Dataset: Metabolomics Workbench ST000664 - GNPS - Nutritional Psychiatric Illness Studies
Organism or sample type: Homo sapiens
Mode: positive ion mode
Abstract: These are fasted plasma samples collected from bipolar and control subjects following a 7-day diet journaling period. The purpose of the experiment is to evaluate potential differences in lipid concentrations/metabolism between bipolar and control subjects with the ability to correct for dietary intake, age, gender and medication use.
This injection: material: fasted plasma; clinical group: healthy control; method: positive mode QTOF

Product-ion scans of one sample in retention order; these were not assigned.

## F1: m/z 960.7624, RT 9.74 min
<moz>339.2849 615.4872 645.5197 647.5018 649.5130 651.5369 661.4624 661.5059 925.7796 943.7411 943.8297 960.7613</moz>
<int>3 6 2 7 79 5 2 2 5 21 3 100</int>

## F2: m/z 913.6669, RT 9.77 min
<moz>88.0769 184.0716 576.5242 578.5380 597.4833 599.5037 599.5390 600.5009 601.5157 601.5464 602.5209 602.5641 614.4769 616.4884 625.5409 626.5070 626.5352 628.5323 878.6877 895.7423 896.6544 896.7141 896.7535 896.8071 898.6674 898.7332 910.7214 913.6620</moz>
<int>1 1 1 1 1 8 1 15 8 1 13 2 1 2 1 1 1 1 2 2 4 4 4 2 4 1 1 100</int>

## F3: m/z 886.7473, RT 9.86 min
<moz>573.4891 575.5018 577.5168 589.4828 599.4990 601.5139 603.5342 613.4830 851.7064 869.7214 886.7428</moz>
<int>3 94 52 2 4 3 2 5 3 26 100</int>

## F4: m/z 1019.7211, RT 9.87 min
<moz>116.9698 195.0362 672.5115 673.5246 674.5082 674.5364 697.5335 797.6769 825.6486 825.7114 873.6761 873.7073 874.6920 875.6701 876.6957 898.6806 898.7483 899.7048 900.7253 997.7172 997.7335 1019.7213</moz>
<int>5 85 2 5 6 2 7 3 2 2 6 8 10 2 4 2 2 3 2 9 3 100</int>

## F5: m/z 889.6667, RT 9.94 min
<moz>88.0769 573.4775 574.4933 575.5023 576.5054 577.5255 578.5114 589.4767 590.4782 592.5062 601.5135 602.5206 603.5334 604.5319 872.7325</moz>
<int>6 3 6 9 17 2 2 2 5 2 48 100 10 26 7</int>

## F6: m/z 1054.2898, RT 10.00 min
<moz>184.0717 186.0772 195.0375 207.0322 221.0760 221.0869 253.0900 281.0519 295.1002 341.0187 355.0716 355.1100 415.0410 429.0890 503.1008 503.1487 577.1152 849.6995 850.6906 994.6701 1037.2607 1054.2932</moz>
<int>6 1 1 3 1 4 2 6 3 3 13 1 2 8 8 1 3 1 2 1 2 100</int>

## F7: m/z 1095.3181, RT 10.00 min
<moz>59.0621 184.0681 195.0370 507.2649 849.6516 849.6948 900.6851 900.7137 900.7276 901.7206 1029.7842 1029.8757 1078.8164 1095.3226</moz>
<int>7 2 43 3 6 15 12 4 22 48 7 9 9 100</int>

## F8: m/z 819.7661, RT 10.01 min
<moz>261.2223 285.2426 313.2756 519.4385 520.4423 521.4537 522.4586 523.4679 524.4743 545.4547 546.4578 547.4686 548.4746 549.4845 550.4890 573.4844 574.4898 575.5005 576.5046 577.5151 578.5242 601.5191 602.5190 603.5370 604.5327 784.6889 802.6960 817.0842</moz>
<int>5 3 5 24 48 58 100 36 61 48 99 39 73 9 18 43 92 35 73 5 13 12 37 4 17 11 44 7</int>

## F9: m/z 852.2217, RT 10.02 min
<moz>547.4552 547.7676 548.4717 548.7683 549.4754 549.7766 550.4946 569.4409 569.4715 570.4434 571.4458 573.4871 578.5334 595.4694 597.4886 611.8777 612.8607 612.8954 612.9127 621.4958 623.4844 817.6556 835.6835 848.9545 849.6909 849.7425 849.9767 852.2327</moz>
<int>3 27 6 22 7 12 7 7 5 6 9 5 8 3 4 20 4 8 4 5 6 8 4 8 72 4 5 100</int>

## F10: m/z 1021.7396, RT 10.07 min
<moz>116.9693 195.0365 601.5356 603.5291 615.4959 676.5114 676.5388 875.7002 876.7067 901.7401 1004.8558 1021.7443</moz>
<int>5 70 1 11 2 2 2 6 3 3 2 100</int>

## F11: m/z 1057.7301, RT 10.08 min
<moz>116.9701 195.0362 356.0768 431.0825 599.4883 599.5317 863.7006 875.7083 877.7213 899.6492 899.6799 899.7101 901.7488 975.6898 975.7346 975.7689 999.7532 1004.6830 1023.6772</moz>
<int>7 100 3 2 2 2 30 34 5 3 3 17 2 5 10 5 4 4 3</int>

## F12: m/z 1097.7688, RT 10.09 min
<moz>116.9687 195.0359 875.7169 876.6856 902.7117 902.7438 903.7297 1097.7662</moz>
<int>4 79 2 2 7 6 63 100</int>

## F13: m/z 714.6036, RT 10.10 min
<moz>147.1198 161.1317 257.2224 287.2741 367.3364 369.3510 385.3503 551.4826 714.6028</moz>
<int>2 3 2 3 15 100 11 2 35</int>

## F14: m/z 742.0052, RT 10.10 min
<moz>524.4425 576.8489 577.8514 659.9364 706.6533 724.6012 742.0035</moz>
<int>1 2 27 12 1 1 100</int>

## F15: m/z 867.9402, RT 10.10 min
<moz>549.4854 551.4986 562.7898 563.7876 563.8258 564.7920 564.8238 565.7921 565.8201 577.5362 578.5231 579.5042 579.5350 580.5240 594.4765 594.5109 594.5385 595.8350 611.8791 612.8752 612.8998 613.8845 691.6461 807.5800 807.6684 850.7209 850.8015 850.8244</moz>
<int>12 18 17 100 29 98 37 26 14 32 79 29 96 97 12 19 12 15 89 43 22 15 11 11 13 12 27 13</int>

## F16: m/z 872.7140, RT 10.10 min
<moz>243.2102 261.2209 262.2243 263.2343 264.2399 313.2730 314.2773 337.2729 338.2769 571.4670 572.4755 573.4826 574.4890 575.4943 576.5046 577.5079 579.5275 597.4862 598.4896 599.4934 600.5043 601.5083 602.5193 603.5248 837.7219 854.7293 855.7307 869.9534</moz>
<int>2 7 6 5 3 3 2 4 3 5 15 44 82 100 67 70 2 17 58 77 38 47 7 10 15 4 99 8</int>

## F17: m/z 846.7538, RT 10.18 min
<moz>135.1174 211.2056 237.2218 239.2374 245.2264 263.2374 265.2527 285.2425 311.2585 313.2745 319.2639 337.2739 339.2891 547.4673 549.4827 551.0210 573.4827 575.4979 577.5121 601.5134 603.5279 811.7120 829.7219 844.0371 846.7456</moz>
<int>2 3 5 3 4 12 5 3 4 4 3 3 4 79 100 3 82 82 4 79 9 9 44 8 61</int>

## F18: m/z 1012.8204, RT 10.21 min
<moz>183.1998 195.0389 575.4999 818.7635 851.6639 851.6978 851.7382 852.7211 853.7142 854.7167 878.6929 878.7274 905.6651 927.7261 927.7642 927.8124 930.7632 935.6486 952.6695 952.7129 952.7571 953.6993 953.7756 954.7349 954.7802 968.6832 968.7197 1012.8232</moz>
<int>4 12 8 8 10 23 16 11 8 5 5 8 15 85 58 5 11 7 7 19 13 44 6 12 4 8 27 100</int>

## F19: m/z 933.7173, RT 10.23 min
<moz>605.6037 851.7047 915.8376 916.7585 916.8708 933.7073</moz>
<int>2 100 3 5 6 16</int>

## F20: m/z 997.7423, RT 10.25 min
<moz>143.1176 195.0356 265.2603 575.4895 576.5032 599.4929 631.4720 649.5151 650.5179 651.5258 652.5397 697.5267 698.5295 847.7515 877.6853 877.7306 892.8405 903.7645 910.8528 937.7240 937.7599 938.7316 955.7515 980.6285 980.6616 980.7544 980.8130 994.5743</moz>
<int>7 100 6 8 7 7 6 37 73 53 98 9 10 7 10 50 26 10 11 43 8 10 7 7 7 31 17 7</int>

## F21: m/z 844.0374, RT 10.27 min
<moz>184.0727 250.2570 252.2741 265.2544 509.4208 509.4443 535.4588 535.4789 544.5273 544.5428 546.5602 547.4772 549.4880 549.5070 571.4608 572.5663 586.4651 599.5022 826.8063 826.8331 827.7225</moz>
<int>14 41 29 10 10 26 21 7 14 100 97 11 32 7 4 32 7 4 13 38 9</int>

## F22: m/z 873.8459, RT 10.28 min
<moz>239.2383 245.2275 261.2221 262.2249 263.2377 264.2415 313.2742 314.2779 319.2639 337.2746 338.2773 339.2896 526.4685 573.4843 574.4874 575.4976 576.5011 577.5153 578.5177 599.4985 600.5020 601.5176 602.5173 604.5344 838.7318 855.7362 856.7390 870.9684</moz>
<int>3 4 6 3 12 6 6 3 3 5 3 3 3 39 52 78 100 24 33 65 91 31 47 4 17 3 91 9</int>

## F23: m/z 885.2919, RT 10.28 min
<moz>263.2369 264.2679 563.4993 564.5080 573.4884 574.4853 575.4968 576.5015 577.5237 578.5136 580.8267 581.8303 586.5947 587.5093 588.5136 599.5001 600.4976 601.5126 602.5161 612.8810 613.8893 625.5234 856.7434 866.8255 867.7468 867.8317 873.7788 885.2805</moz>
<int>6 10 14 9 14 19 26 28 10 14 44 19 9 6 5 25 29 14 18 23 13 4 14 35 4 29 4 100</int>

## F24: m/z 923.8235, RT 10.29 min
<moz>203.1805 269.2286 287.2380 313.2615 337.2747 339.2902 340.2915 575.5027 576.5078 577.5196 578.5225 600.5082 601.5187 602.5229 603.5345 604.5370 622.4919 623.5026 624.5081 625.5169 626.5240 628.5384 649.5178 650.5204 652.5391 888.7521 906.7612 920.8298</moz>
<int>6 6 9 8 8 11 7 47 74 22 34 7 60 100 19 33 4 27 52 24 45 5 16 34 5 7 79 9</int>

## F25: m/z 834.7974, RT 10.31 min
<moz>263.2364 313.2740 535.4702 537.4857 547.4688 549.4863 561.4865 563.5012 575.5012 577.5157 589.5164 591.5320 603.5319 817.7225 832.0786</moz>
<int>3 2 56 94 12 25 98 45 100 16 20 2 5 5 3</int>

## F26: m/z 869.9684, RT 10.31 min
<moz>250.2487 524.4742 535.4639 535.4813 537.4744 537.4943 549.4760 549.5079 561.4814 563.4976 570.5430 570.5678 571.4859 572.4831 572.5704 573.5338 574.5068 575.4686 575.4921 575.5115 596.4735 597.4821 598.5903 599.4990 811.6428 852.6802 852.7789 852.8173</moz>
<int>13 9 8 9 12 21 5 11 33 18 14 10 7 6 100 6 7 6 9 22 8 8 18 7 12 8 18 27</int>

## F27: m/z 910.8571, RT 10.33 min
<moz>203.1793 262.2525 264.2680 269.2255 287.2372 337.2712 339.2899 563.5028 575.5015 577.5148 587.5023 589.5172 591.5336 599.4952 601.5136 603.5309 606.6179 611.5010 612.6038 613.5148 623.5011 625.5144 628.5978 630.6165 637.5175 651.5338 892.8442 893.7549</moz>
<int>2 9 7 2 5 3 5 7 7 21 3 57 6 6 10 4 3 19 21 16 12 11 4 11 13 4 100 32</int>

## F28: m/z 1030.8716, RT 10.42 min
<moz>100.1053 100.1152 173.0781 195.0370 575.4925 575.5314 577.5240 603.5084 662.4744 702.6514 711.2878 836.7447 839.4699 848.7470 848.7655 863.5637 879.7199 880.7072 880.7252 881.5397 935.5525 953.6060 965.5850 965.6245 970.6810 995.6724 1013.7181 1030.8713</moz>
<int>2 5 11 2 6 2 2 2 2 2 3 3 3 3 3 4 7 2 6 5 17 3 3 3 4 8 3 100</int>

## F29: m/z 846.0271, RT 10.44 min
<moz>247.2425 252.2658 313.2765 518.5066 546.5652 547.4252 547.4532 547.4830 548.4820 548.5319 548.5615 549.4479 549.4812 549.5256 550.4822 573.4944 574.4633 575.5018 575.5208 600.4970 601.5246 787.5803 828.7141 828.7638 828.7988 828.8201 828.8572</moz>
<int>5 19 9 7 100 11 4 64 34 11 32 11 54 23 27 57 16 34 12 40 16 5 14 5 23 42 23</int>

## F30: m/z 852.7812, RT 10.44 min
<moz>549.4879 550.4916 551.4915 552.4985 553.5057 554.5087 555.5083 555.5306 575.4924 575.5176 576.5070 577.5090 578.5106 579.5156 580.5314 581.5281 605.5513 606.5435 607.5284 635.5920 817.6591 835.6974 835.7451 852.7797</moz>
<int>1 3 8 12 12 7 3 1 1 1 6 15 20 16 5 3 2 3 1 1 1 1 1 100</int>
